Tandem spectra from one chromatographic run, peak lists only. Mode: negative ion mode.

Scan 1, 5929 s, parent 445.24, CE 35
strong (>30%): 381.12 388.32 427.42
medium (5-30%): 183.11 227.43 271.21 319.44 339.47 349.43 353.19 373.30 382.40 389.45 390.64 399.34 401.36 407.50 408.24 409.27 425.31 426.56
weak (<5%): 148.71 170.84 295.49 297.20 375.45 400.35 417.66

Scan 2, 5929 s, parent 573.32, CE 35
strong (>30%): 519.41
medium (5-30%): 529.10 555.85

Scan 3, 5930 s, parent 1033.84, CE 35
strong (>30%): 557.80 904.65 932.07 1015.55 1016.32
medium (5-30%): 479.40 587.36 702.50 763.99 766.94 776.23 784.62 929.99 989.67 997.85

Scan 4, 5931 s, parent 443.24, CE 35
strong (>30%): 353.36 387.36 389.56 399.32 407.35 425.28
medium (5-30%): 259.21 271.19 277.22 323.79 335.31 337.41 355.42 371.49 382.48 388.85 426.29 427.57
weak (<5%): 225.29 237.22 257.11 263.17 293.21 344.49 400.68

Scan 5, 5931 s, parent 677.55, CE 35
strong (>30%): 525.79 613.55 631.27 632.65 633.39 641.49 659.40 677.92
medium (5-30%): 255.11 301.38 355.46 379.01 421.38 422.03 435.11 440.46 449.59 499.42 512.77 520.01 549.54 566.37 577.17 582.63 583.50 593.10 599.94 605.52 610.41 615.68 639.61 646.24 649.35 660.89 668.58 673.14

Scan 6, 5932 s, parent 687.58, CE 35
strong (>30%): 642.67
medium (5-30%): 581.08 641.58 670.27

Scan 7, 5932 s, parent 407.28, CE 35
strong (>30%): 389.37

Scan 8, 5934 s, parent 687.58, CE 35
strong (>30%): 642.80
medium (5-30%): 641.99 670.22
weak (<5%): 581.18

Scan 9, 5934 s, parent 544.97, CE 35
strong (>30%): 482.16 500.27 501.36
medium (5-30%): 403.62 465.35 481.17 492.35 502.45 503.40 509.43 527.40 528.01
weak (<5%): 459.59 469.95 483.57 517.92

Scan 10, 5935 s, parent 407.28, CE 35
strong (>30%): 389.38

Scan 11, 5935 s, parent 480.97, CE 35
strong (>30%): 168.96 281.05 331.02 463.30
medium (5-30%): 219.04 281.99 332.08 435.40 437.43 445.52 449.45 464.34 479.29 481.16
weak (<5%): 230.99

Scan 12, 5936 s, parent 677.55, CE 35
strong (>30%): 629.23 632.19 636.34 642.57 659.94 660.69 663.18
medium (5-30%): 278.93 297.64 301.90 325.60 380.57 404.52 409.33 410.94 427.75 428.39 506.35 518.26 535.36 538.22 540.97 572.61 573.46 579.41 609.88 615.98 619.58 622.46 634.68 677.75
weak (<5%): 641.24

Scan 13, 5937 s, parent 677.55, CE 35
strong (>30%): 227.98 479.47 614.23 617.66 633.54 661.21 661.86
medium (5-30%): 197.21 255.22 270.13 296.30 347.42 391.33 394.29 410.87 414.95 491.39 501.51 513.12 532.79 534.41 553.22 564.31 567.30 587.25 589.43 591.70 599.59 607.90 611.82 619.22 623.27 641.63 644.70 663.46 671.16

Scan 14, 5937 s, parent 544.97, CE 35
strong (>30%): 482.11 527.24
medium (5-30%): 397.19 481.19 499.33 500.30 501.33 502.23 518.02
weak (<5%): 489.62 491.30 516.92

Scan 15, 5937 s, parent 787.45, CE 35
strong (>30%): 456.15 457.32
medium (5-30%): 441.35 454.22 748.64 749.78 751.52 769.40
weak (<5%): 442.32 731.75

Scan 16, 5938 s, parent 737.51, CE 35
strong (>30%): 385.68 649.95 659.59 683.64 691.43 701.82 719.34 720.23 737.80
medium (5-30%): 309.18 359.55 408.58 415.33 465.15 484.30 485.34 619.74 639.52 675.90 693.19 708.52 709.83 716.95 722.04 723.99 727.45
weak (<5%): 387.89 679.43

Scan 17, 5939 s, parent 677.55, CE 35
strong (>30%): 660.02 660.71
medium (5-30%): 269.31 403.53 420.72 450.21 470.58 503.19 541.23 602.20 610.21 615.44 626.00 632.13 634.22 642.26 658.55 661.37 663.18 677.89
weak (<5%): 567.59 620.58 624.41

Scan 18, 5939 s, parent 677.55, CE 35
strong (>30%): 501.40 619.45 633.57 635.77 642.96 657.11 661.25 663.33 671.35
medium (5-30%): 267.15 271.15 271.83 279.44 299.57 348.69 374.92 425.46 427.21 442.97 479.12 489.28 521.61 531.36 561.52 599.98 607.52 621.23 624.76 634.44 640.78 659.22 660.03 662.01 664.25
weak (<5%): 543.15

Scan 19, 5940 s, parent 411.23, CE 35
strong (>30%): 339.25 357.51 367.26 393.24
medium (5-30%): 263.60 281.22 305.15 349.32 353.02 365.02 365.82 375.29 390.66 391.70 392.44 394.02 394.90 395.57 410.86
weak (<5%): 269.42

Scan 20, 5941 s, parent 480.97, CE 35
strong (>30%): 168.97 281.00 331.05
medium (5-30%): 219.01 231.07 332.25 435.56 437.14 449.34 463.12 464.21 481.20
weak (<5%): 220.09 269.03 282.01

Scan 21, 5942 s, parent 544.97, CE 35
strong (>30%): 481.11

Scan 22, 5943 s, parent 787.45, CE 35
strong (>30%): 456.26 457.29
medium (5-30%): 405.66 454.45 455.33 661.27 742.40 743.55 749.69 751.67 769.20 770.07 787.63
weak (<5%): 573.38 715.99 741.28

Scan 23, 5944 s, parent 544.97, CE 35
strong (>30%): 481.07

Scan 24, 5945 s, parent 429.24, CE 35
strong (>30%): 339.33 341.38 411.02 411.70
medium (5-30%): 255.28 271.33 317.32 325.19 343.23 351.17 355.43 357.34 369.50 375.10 383.16 385.39 386.09 387.31 393.30 407.71 412.60 413.22 414.19
weak (<5%): 245.27 313.54 337.40 373.18 396.32 423.14

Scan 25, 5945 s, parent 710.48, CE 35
strong (>30%): 279.29
medium (5-30%): 280.40 387.39 388.40 446.98 448.17 692.16
weak (<5%): 262.15 638.76 691.50 693.63 710.54

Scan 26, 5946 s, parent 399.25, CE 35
strong (>30%): 381.18 381.95
medium (5-30%): 233.14 325.36 327.34 337.41 340.42 343.30 345.21 353.31 355.37 357.21 362.97 363.87
weak (<5%): 300.16

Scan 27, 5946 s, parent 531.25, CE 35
strong (>30%): 496.46 513.40
medium (5-30%): 242.96 251.14 285.04 296.84 326.76 331.03 379.41 435.56 441.59 443.30 446.14 466.35 477.32 481.44 485.21 486.89 487.87 511.20 514.37 514.99 515.87 517.00
weak (<5%): 258.03 280.99 383.46 495.31

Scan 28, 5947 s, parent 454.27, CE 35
strong (>30%): 408.37
medium (5-30%): 407.39
weak (<5%): 435.50

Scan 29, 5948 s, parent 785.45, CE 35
strong (>30%): 454.24 455.30
medium (5-30%): 748.70 749.68 767.09 768.28
weak (<5%): 740.57

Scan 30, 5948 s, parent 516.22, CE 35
strong (>30%): 470.18 497.77 510.16
medium (5-30%): 166.17 186.04 191.28 254.01 256.04 319.21 339.40 342.39 359.38 455.65 464.25 480.21 489.42 498.58 499.30
weak (<5%): 419.40 454.61 473.31 516.23

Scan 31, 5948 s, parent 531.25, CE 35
strong (>30%): 496.22 513.45
medium (5-30%): 243.98 267.04 271.21 275.93 297.11 312.93 332.11 370.34 382.99 460.02 463.71 481.31 490.19 495.30 512.77 531.07
weak (<5%): 242.71 399.83 477.45 486.71 487.78

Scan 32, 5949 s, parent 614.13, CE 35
strong (>30%): 465.47 541.60 550.56 568.36 571.00 586.54 595.23 596.04 597.21 613.85
medium (5-30%): 213.24 281.53 315.50 343.01 375.96 411.51 435.52 445.26 447.77 523.30 537.68 539.51 551.72 558.30 570.06 577.61 589.17 598.46

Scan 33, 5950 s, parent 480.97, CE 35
strong (>30%): 169.00 281.11 331.12
medium (5-30%): 218.94 434.86 437.46 462.62 463.57 464.36

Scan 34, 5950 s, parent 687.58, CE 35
strong (>30%): 641.71

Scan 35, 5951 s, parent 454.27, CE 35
strong (>30%): 408.42
medium (5-30%): 407.43 436.19

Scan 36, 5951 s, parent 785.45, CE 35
strong (>30%): 454.24 455.29
medium (5-30%): 740.35 748.65 749.72 768.30
weak (<5%): 440.56 767.24

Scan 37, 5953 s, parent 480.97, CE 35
strong (>30%): 281.12 331.16
medium (5-30%): 168.92 219.03 231.11 434.55 435.53 436.80 449.32 462.54 463.47

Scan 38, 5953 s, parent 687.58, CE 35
strong (>30%): 641.68

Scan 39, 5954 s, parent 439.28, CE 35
strong (>30%): 323.29 395.43 403.21 421.27
medium (5-30%): 211.30 241.63 330.84 343.66 349.36 351.64 359.31 367.23 368.11 369.40 371.24 376.46 377.24 379.16 393.35 399.10 401.47 404.59 407.23 422.62
weak (<5%): 333.29 387.07

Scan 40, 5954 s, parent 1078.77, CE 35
strong (>30%): 749.57 750.61
medium (5-30%): 748.82 1062.28

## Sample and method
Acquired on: LTQ-FT (Thermo Fisher Scientific)
This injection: blank injection
Dataset: LC-MS analysis of parsley
Repository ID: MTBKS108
